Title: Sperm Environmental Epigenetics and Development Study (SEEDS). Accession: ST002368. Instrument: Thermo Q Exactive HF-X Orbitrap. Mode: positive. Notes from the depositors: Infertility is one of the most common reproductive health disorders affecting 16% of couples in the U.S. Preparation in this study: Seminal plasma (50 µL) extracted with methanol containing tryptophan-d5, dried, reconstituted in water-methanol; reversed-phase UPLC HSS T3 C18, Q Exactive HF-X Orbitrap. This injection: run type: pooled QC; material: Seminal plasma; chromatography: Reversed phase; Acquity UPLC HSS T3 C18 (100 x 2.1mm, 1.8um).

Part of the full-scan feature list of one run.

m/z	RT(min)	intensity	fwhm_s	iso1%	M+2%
175.1118	12.19	2.9e6	6	-	-
221.1172	12.19	2.9e6	3	-	-
107.0856	12.19	2.8e6	6	-	-
217.1223	12.19	2.8e6	6	-	-
357.2033	12.19	2.7e6	3	-	-
121.0649	12.19	2.6e6	5	-	-
315.1952	12.19	2.6e6	5	-	-
95.0856	12.19	2.5e6	6	-	-
185.1325	12.19	2.4e6	6	-	-
163.1481	12.19	2.4e6	6	-	-
305.2110	12.19	2.1e6	3	-	-
235.1691	12.19	2.1e6	8	-	-
81.0699	12.19	2.1e6	6	-	-
163.1117	12.19	1.7e6	5	-	-
175.1482	12.19	1.6e6	5	-	-
411.1657	12.19	1.4e6	9	-	-
213.1273	12.19	1.4e6	3	-	-
149.1326	12.19	1.4e6	5	-	-
231.1375	12.19	1.3e6	5	-	-
163.0754	12.19	1.3e6	8	-	-
391.1790	12.21	2.0e7	6	18	-
423.2052	12.21	1.6e7	6	25	-
420.1592	12.21	9.2e6	5	-	-
388.1329	12.21	8.0e6	5	-	-
187.1118	12.21	6.2e6	6	-	-
128.0621	12.21	5.6e6	6	-	-
482.2902	12.21	4.8e6	8	-	-
421.1679	12.21	4.5e6	5	-	-
409.1517	12.21	4.5e6	5	-	-
437.1846	12.21	4.0e6	5	-	-
407.1514	12.21	4.0e6	5	-	-
391.1410	12.21	3.3e6	5	-	-
135.1169	12.21	2.3e6	6	-	-
123.0805	12.21	2.1e6	6	-	-
97.0648	12.21	1.5e6	6	-	-
193.1199	12.21	1.3e6	6	-	-
371.1830	12.21	9.8e5	8	-	-
377.2296	12.23	2.5e7	5	-	-
427.2667	12.23	2.9e6	12	-	-
209.1536	12.23	2.6e6	5	-	-
387.2141	12.23	1.1e6	6	-	-
134.1176	12.25	1.7e7	12	-	-
73.0648	12.25	7.4e6	459	-	-
129.0303	12.25	6.5e6	7	-	-
235.1314	12.25	2.1e6	8	-	-
291.1565	12.25	1.4e6	6	-	-
196.0029	12.28	2.3e7	8	5	-
255.1565	12.28	9.0e6	5	-	-
134.9965	12.28	7.0e6	7	-	-
80.9479	12.28	1.2e6	8	-	-
83.0216	12.28	1.1e6	8	-	-
158.9641	12.28	9.6e5	8	-	-
171.1380	12.28	9.4e5	12	-	-
391.2090	12.31	1.9e7	5	22	-
333.2058	12.31	1.3e7	5	21	-
331.1878	12.31	6.4e6	5	-	-
351.2161	12.31	4.6e6	8	-	-
365.2322	12.31	3.0e6	7	-	-
309.2057	12.31	2.0e6	5	-	-
290.2688	12.33	2.0e7	5	-	-
149.0106	12.33	4.0e6	6	-	-
315.1954	12.33	3.8e6	10	-	-
154.9558	12.33	3.1e6	11	-	-
263.0561	12.33	2.3e6	27	-	-
297.1847	12.33	2.2e6	13	-	-
335.2216	12.36	1.9e7	5	21	-
353.2322	12.36	9.4e6	4	-	-
131.0106	12.36	2.8e6	7	-	-
318.2144	12.36	1.8e6	5	-	-
393.2247	12.38	2.7e7	4	-	-
98.9842	12.38	1.6e7	7	-	-
327.0080	12.38	1.4e7	7	11	94
352.9840	12.38	1.0e7	7	-	-
331.0020	12.38	4.0e6	7	-	-
357.2037	12.38	2.8e6	7	-	-
200.2374	12.38	9.5e5	8	-	-
265.2161	12.40	2.8e7	5	-	-
275.2005	12.40	2.7e7	5	-	-
393.1948	12.40	2.0e7	5	-	-
289.2161	12.40	1.7e7	5	-	-
425.2209	12.40	1.7e7	5	-	-
203.1431	12.40	1.4e7	4	-	-
399.2117	12.40	1.2e7	4	20	-
422.1750	12.40	1.1e7	4	-	-
91.0543	12.40	1.0e7	5	-	-
257.1899	12.40	1.0e7	5	-	-
191.1067	12.40	9.4e6	5	-	-
163.1118	12.40	8.8e6	4	-	-
355.1878	12.40	8.5e6	5	20	-
131.0857	12.40	7.9e6	5	-	-
105.0700	12.40	6.5e6	5	-	-
145.1013	12.40	6.3e6	5	-	-
129.0700	12.40	5.6e6	8	-	-
189.1275	12.40	5.4e6	4	-	-
117.0700	12.40	5.3e6	7	-	-
247.2056	12.40	5.3e6	5	-	-
185.1326	12.40	5.0e6	4	-	-
173.1326	12.40	4.6e6	4	-	-
193.1224	12.40	4.5e6	7	-	-
159.1170	12.40	4.1e6	8	-	-
107.0492	12.40	4.0e6	5	-	-
119.0857	12.40	3.7e6	5	-	-
95.0856	12.40	3.6e6	5	-	-
94.0414	12.40	3.6e6	5	-	-
171.1169	12.40	3.5e6	4	-	-
259.2056	12.40	3.3e6	8	16	-
219.1380	12.40	3.2e6	7	-	-
217.1223	12.40	3.1e6	4	-	-
147.1169	12.40	3.1e6	5	-	-
175.1118	12.40	3.0e6	8	-	-
121.0649	12.40	3.0e6	4	-	-
187.1482	12.40	2.9e6	8	-	-
93.0700	12.40	2.9e6	7	-	-
133.1013	12.40	2.9e6	9	-	-
209.1172	12.40	2.9e6	5	-	-
109.0649	12.40	2.9e6	5	-	-
175.1482	12.40	2.9e6	4	-	-
221.1535	12.40	2.8e6	5	-	-
128.0622	12.40	2.8e6	7	-	-
109.1013	12.40	2.8e6	5	-	-
149.1326	12.40	2.7e6	5	-	-
161.1326	12.40	2.7e6	4	-	-
135.1169	12.40	2.6e6	5	-	-
140.0683	12.40	2.6e6	5	-	-
191.1431	12.40	2.4e6	4	-	-
223.1319	12.40	2.4e6	8	-	-
207.1378	12.40	2.3e6	8	-	-
320.1434	12.40	2.3e6	4	-	-
107.0856	12.40	2.1e6	5	-	-
235.1327	12.40	2.0e6	5	-	-
165.1275	12.40	1.9e6	8	-	-
81.0699	12.40	1.9e6	5	-	-
161.0962	12.40	1.7e6	5	-	-
121.1013	12.40	1.6e6	5	-	-
413.1807	12.40	1.5e6	6	-	-
241.1950	12.40	1.5e6	8	-	-
235.1691	12.40	1.4e6	6	-	-
359.2198	12.40	1.4e6	6	-	-
195.1380	12.40	1.2e6	5	-	-
213.1275	12.40	1.2e6	5	-	-
163.1482	12.40	1.1e6	4	-	-
416.2795	12.40	1.1e6	14	-	-
137.1326	12.40	9.4e5	22	-	-
335.1825	12.42	1.3e6	8	-	-
376.2594	12.44	2.2e7	4	-	-
263.1253	12.46	5.7e6	4	-	-
181.1224	12.46	3.1e6	6	-	-
249.1097	12.49	6.3e6	4	-	-
230.2478	12.49	4.6e6	6	-	-
205.1587	12.49	3.2e6	11	-	-
401.2276	12.49	2.2e6	8	-	-
445.2083	12.49	1.4e6	8	-	-
271.1879	12.54	1.2e6	8	-	-
163.9767	12.57	2.4e7	6	2	-
120.9795	12.57	2.0e7	13	-	-
182.0237	12.57	1.5e7	6	-	-
163.9876	12.57	1.2e7	13	4	-
132.9584	12.57	1.1e7	13	-	-
122.9749	12.57	7.7e6	13	-	-
295.2268	12.57	6.9e6	5	18	-
357.2036	12.57	2.9e6	6	-	-
219.1381	12.57	1.9e6	6	-	-
237.1461	12.59	9.6e6	6	-	-
84.9597	12.59	8.3e6	149	-	-
134.9966	12.59	6.9e6	14	-	-
127.1119	12.59	1.2e6	6	-	-
83.0216	12.59	1.2e6	28	-	-
309.2034	12.59	1.1e6	10	-	-
244.2635	12.62	5.4e6	6	-	-
277.1795	12.62	3.4e6	6	-	-
223.1667	12.62	1.2e6	6	-	-
116.9840	12.65	1.3e6	41	-	-
353.2297	12.67	1.2e7	6	19	-
313.2372	12.67	1.5e6	10	-	-
249.1824	12.70	5.9e6	5	-	-
136.9897	12.70	4.3e6	165	-	-
249.1461	12.70	1.8e6	6	-	-
72.0710	12.70	9.4e5	5	-	-
196.0030	12.73	2.4e7	39	-	-
120.9795	12.73	2.3e7	11	-	-
163.9767	12.73	2.3e7	11	-	-
118.9791	12.73	2.1e7	8	-	-
134.1176	12.73	1.9e7	11	-	-
168.9804	12.73	1.9e7	31	-	-
182.0237	12.73	1.6e7	11	5	-
173.0289	12.73	1.4e7	34	-	-
181.0384	12.73	1.2e7	46	4	-
134.9965	12.73	6.9e6	8	-	-
127.0347	12.73	5.6e6	157	-	-
253.1409	12.73	3.6e6	6	-	-
167.0228	12.73	3.0e6	139	-	-
144.9810	12.73	2.4e6	155	-	-
255.1565	12.73	1.7e6	6	-	-
143.1068	12.73	1.3e6	6	-	-
141.0911	12.75	1.3e7	5	-	-
317.1723	12.75	1.0e7	5	17	-
295.1903	12.75	9.4e6	5	-	-
151.0054	12.80	2.4e7	8	-	-
172.1696	12.80	1.2e7	5	-	-
209.1537	12.80	1.5e6	8	-	-
197.0064	12.83	1.0e6	119	-	-
227.9747	12.83	1.0e6	120	-	-
244.2635	12.86	4.1e6	6	17	-
430.2954	12.86	2.0e6	12	31	-
215.1432	12.91	1.1e7	5	-	-
405.1950	12.91	6.1e6	5	21	-
281.1900	12.91	6.0e6	5	-	-
373.1687	12.91	5.9e6	5	-	-
379.1856	12.91	3.2e6	5	-	-
423.1677	12.91	2.6e6	6	-	-
391.1414	12.91	1.2e6	11	-	-
401.2300	12.93	1.7e7	5	-	-
359.2193	12.93	4.2e6	5	-	-
420.1596	12.93	1.2e6	9	-	-
260.0009	12.96	1.1e6	113	-	-
174.9757	12.98	1.3e6	286	-	-
163.9767	13.04	2.1e7	12	-	-
134.1176	13.04	1.9e7	16	-	-
136.0045	13.04	3.2e6	166	-	-
161.0123	13.04	2.8e6	158	-	-
253.1410	13.04	1.5e6	6	-	-
134.9966	13.06	6.8e6	39	-	-
283.1879	13.06	6.0e6	5	-	-
389.2298	13.06	3.6e6	6	-	-
243.1955	13.06	2.2e6	6	-	-
225.1465	13.06	1.5e6	11	-	-
111.1170	13.09	4.6e6	5	-	-
199.1693	13.09	4.5e6	5	-	-
251.1617	13.09	2.8e6	8	-	-
385.1985	13.09	1.1e6	8	-	-
319.2267	13.11	1.8e7	6	21	-
275.1617	13.11	1.1e7	6	15	-
253.1799	13.11	2.9e6	6	-	-
333.2423	13.11	2.8e6	9	-	-
273.2212	13.11	2.2e6	6	-	-
407.2105	13.11	2.1e6	8	-	-
197.1173	13.11	1.8e6	6	-	-
273.1096	13.14	1.2e7	6	-	-
337.2372	13.14	1.1e7	5	-	-
299.2005	13.14	4.2e6	9	-	-
149.0233	13.14	4.0e6	6	-	-
163.0391	13.14	2.1e6	6	-	-
181.0496	13.14	1.8e6	6	-	-
251.1274	13.14	1.7e6	11	-	-
207.1356	13.14	1.3e6	6	-	-
403.2455	13.17	1.4e7	6	23	-
345.2424	13.17	7.0e6	6	-	-
327.2318	13.17	5.1e6	6	-	-
363.2529	13.17	4.4e6	8	-	-
103.0067	13.17	3.9e6	166	-	-
233.0697	13.17	1.6e6	277	-	-
215.1431	13.19	9.8e5	8	-	-
357.2036	13.22	8.9e6	11	-	-
317.2111	13.22	5.1e6	9	-	-
316.2846	13.24	2.0e6	6	-	-
296.2196	13.27	2.9e6	6	-	-
228.1959	13.27	2.1e6	8	-	-
353.2297	13.30	1.4e7	6	20	-
295.2268	13.30	2.8e6	6	-	-
256.2270	13.32	2.1e6	6	-	-
209.1537	13.32	1.8e6	5	-	-
151.0053	13.35	2.5e7	20	-	-
311.2192	13.35	7.8e6	6	17	-
103.9782	13.37	1.6e6	309	-	-
387.2143	13.37	1.0e6	11	-	-
135.1169	13.40	6.9e6	5	-	-
370.2046	13.40	3.0e6	5	-	-
121.1013	13.40	1.3e6	6	-	-
251.1980	13.40	1.2e6	6	-	-
107.0856	13.40	1.1e6	6	-	-
163.9767	13.43	1.9e7	22	-	-
359.2192	13.43	2.4e6	6	-	-
301.2161	13.43	1.3e6	8	-	-
185.9742	13.43	1.2e6	183	-	-
265.1772	13.43	9.4e5	12	-	-
357.2036	13.43	9.4e5	8	-	-
120.9795	13.45	2.7e7	6	-	-
99.0805	13.45	1.6e7	205	6	-
149.9975	13.45	5.5e6	201	-	-
269.1722	13.45	1.9e6	6	-	-
134.1176	13.48	2.0e7	31	-	-
182.0237	13.48	1.7e7	37	3	-
163.9876	13.48	1.5e7	64	3	-
181.0384	13.48	1.2e7	125	-	-
132.9584	13.48	1.1e7	48	-	-
122.9750	13.48	1.0e7	64	-	-
121.9874	13.48	7.7e6	76	-	-
91.0391	13.48	6.4e6	262	-	-
177.0072	13.48	6.2e6	169	-	-
134.9966	13.48	6.2e6	12	-	-
201.0435	13.48	5.1e6	154	-	-
239.1276	13.48	1.7e6	6	-	-
180.0284	13.48	9.8e5	316	-	-
109.1013	13.53	1.8e6	8	-	-
191.1796	13.55	1.4e7	5	-	-
223.2057	13.55	9.4e6	8	-	-
209.1901	13.55	9.4e6	5	-	-
135.1169	13.55	6.5e6	5	-	-
153.1275	13.55	6.1e6	8	-	-
221.1173	13.55	5.4e6	8	-	-
161.0962	13.55	2.2e6	5	-	-
121.1013	13.55	1.4e6	6	-	-
107.0857	13.55	1.1e6	8	-	-
241.1774	13.58	5.5e6	6	-	-
272.2947	13.58	2.8e6	6	-	-
209.1537	13.58	1.6e6	5	-	-
182.0237	13.61	1.5e7	6	-	-
293.2085	13.63	3.0e6	6	-	-
331.1878	13.63	1.2e6	5	-	-
163.9876	13.71	1.4e7	6	-	-
182.0237	13.74	1.5e7	6	-	-
122.9750	13.74	9.7e6	6	-	-
134.9966	13.74	5.5e6	9	-	-
272.2947	13.74	2.4e6	8	-	-
293.2086	13.74	2.2e6	5	-	-
93.0547	13.74	1.8e6	438	-	-
331.1879	13.76	4.5e6	5	-	-
337.2347	13.76	2.6e6	6	-	-
277.1798	13.79	1.7e7	5	-	-
163.9768	13.79	1.6e7	76	-	-
299.1617	13.79	1.0e7	5	-	-
316.2846	13.79	3.5e6	6	-	-
337.0748	13.79	2.4e6	19	-	-
161.0962	13.79	2.0e6	6	-	-
289.1772	13.82	1.8e6	8	-	-
139.0747	13.82	1.8e6	16	-	-
235.1692	13.84	2.5e7	5	-	-
335.2190	13.84	1.2e6	6	-	-
118.9791	13.87	2.1e7	40	-	-
122.9750	13.87	1.1e7	27	-	-
132.9584	13.87	1.1e7	86	2	-
134.9966	13.87	5.8e6	46	-	-
337.2347	13.87	3.4e6	6	-	-
221.1511	13.87	1.4e6	6	-	-
217.0158	13.87	1.4e6	233	-	-
172.9790	13.89	2.1e6	165	-	-
219.1380	13.89	1.3e6	6	-	-
384.2203	13.92	1.7e6	9	-	-
219.1744	13.95	5.9e6	5	-	-
123.0993	13.97	1.2e6	144	-	-
176.9745	13.97	1.0e6	198	-	-
151.0053	14.00	2.4e7	14	-	-
134.1176	14.00	2.2e7	33	-	-
163.9876	14.00	1.6e7	46	-	-
182.0237	14.00	1.6e7	46	-	-
301.1410	14.00	3.7e6	5	-	-
381.2612	14.00	2.9e6	8	-	-
293.1267	14.00	1.3e6	8	-	-
281.1722	14.03	4.5e6	8	-	-
135.0330	14.03	3.6e6	170	-	-
191.0856	14.05	4.7e6	5	-	-
277.1199	14.05	1.8e6	5	-	-
138.9835	14.13	1.3e6	174	-	-
337.2348	14.16	3.6e6	5	-	-
291.1929	14.16	1.1e6	11	-	-
221.1538	14.16	1.0e6	8	-	-
365.1360	14.18	7.3e6	6	-	-
243.1356	14.18	4.4e6	6	-	-
161.0962	14.18	3.3e6	8	-	-
163.0755	14.18	3.0e6	6	-	-
289.1773	14.18	1.9e6	5	-	-
249.1852	14.18	1.4e6	5	-	-
159.1170	14.18	1.4e6	5	-	-
168.9804	14.21	2.5e7	99	-	-
129.0304	14.21	1.0e7	131	-	-
133.0347	14.21	7.8e6	219	-	-
255.1930	14.21	4.9e6	10	-	-
339.2505	14.26	1.1e7	6	-	-
313.2736	14.26	1.8e6	10	-	-
149.0231	14.29	5.6e6	10	-	-
313.1432	14.32	1.9e7	5	-	-
291.2293	14.37	1.8e6	8	-	-
279.1590	14.40	2.7e7	6	17	-
83.0604	14.40	9.7e6	127	-	-
205.0860	14.40	2.8e6	6	-	-
121.0285	14.40	1.7e6	9	-	-
75.2838	14.40	1.7e6	6	-	-
195.0649	14.40	1.2e6	6	-	-
281.1721	14.40	1.2e6	5	-	-
134.1176	14.45	2.3e7	19	-	-
356.3522	14.45	9.7e5	6	-	-
117.9822	14.47	1.1e6	223	-	-
339.2505	14.53	1.9e7	5	-	-
313.2737	14.53	5.3e6	8	-	-
219.1744	14.53	5.3e6	6	-	-
293.2086	14.53	4.4e6	6	17	-
281.2475	14.53	3.0e6	8	-	-
285.2424	14.53	1.3e6	5	-	-
150.0085	14.53	9.5e5	197	-	-
289.1774	14.55	2.4e6	6	-	-
153.9589	14.55	1.8e6	200	-	-
151.0054	14.58	2.2e7	5	-	-
118.9791	14.58	1.7e7	6	-	-
372.3473	14.63	4.7e6	5	26	-
441.2402	14.71	1.7e6	11	27	-
295.2241	14.71	1.6e6	6	-	-
463.2223	14.71	1.3e6	11	35	-
439.2222	14.77	5.0e6	11	24	-
417.2401	14.77	4.3e6	11	19	-
411.0939	14.77	3.5e6	5	-	-
